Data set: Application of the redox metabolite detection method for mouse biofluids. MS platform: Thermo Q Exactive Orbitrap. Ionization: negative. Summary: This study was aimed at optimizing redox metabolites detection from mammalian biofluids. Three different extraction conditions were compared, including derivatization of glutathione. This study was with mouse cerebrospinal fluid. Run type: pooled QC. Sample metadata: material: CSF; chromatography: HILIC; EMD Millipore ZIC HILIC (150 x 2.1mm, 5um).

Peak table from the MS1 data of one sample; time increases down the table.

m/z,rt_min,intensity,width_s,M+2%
94.993,7.72,2.7e4,8,-
185.007,7.74,4.6e4,11,-
113.061,7.74,3.7e4,27,-
170.028,7.74,3.6e4,18,-
93.001,7.74,3.6e4,9,-
154.947,7.74,3.3e4,12,-
176.817,7.74,3.1e4,15,-
90.028,7.74,3.1e4,9,-
359.024,7.76,6.2e4,12,-
152.035,7.77,3.6e4,20,-
261.025,7.77,3.5e4,25,-
154.087,7.77,3.4e4,6,-
201.041,7.77,3.4e4,17,-
134.047,7.77,3.2e4,21,-
337.041,7.77,2.9e4,4,-
362.042,7.79,1.2e5,12,-
376.050,7.79,9.9e4,15,-
247.994,7.79,9.9e4,8,-
321.985,7.79,8.4e4,4,-
266.931,7.79,7.3e4,17,-
163.017,7.79,6.9e4,12,-
362.054,7.79,5.8e4,13,-
178.815,7.79,5.8e4,11,-
427.941,7.79,4.6e4,3,-
344.976,7.79,3.9e4,11,-
303.975,7.79,3.4e4,5,-
262.988,7.79,3.2e4,5,-
266.998,7.82,1.3e5,14,-
124.988,7.82,6.7e4,23,-
345.027,7.82,5.7e4,12,-
249.991,7.82,3.4e4,11,-
172.142,7.82,3.3e4,17,-
87.020,7.82,3.3e4,15,-
434.009,7.82,3.0e4,9,-
174.013,7.84,2.3e5,27,-
315.034,7.84,1.1e5,23,-
264.933,7.84,5.6e4,15,-
362.986,7.84,5.5e4,11,-
351.074,7.84,5.2e4,12,-
122.025,7.84,4.4e4,23,-
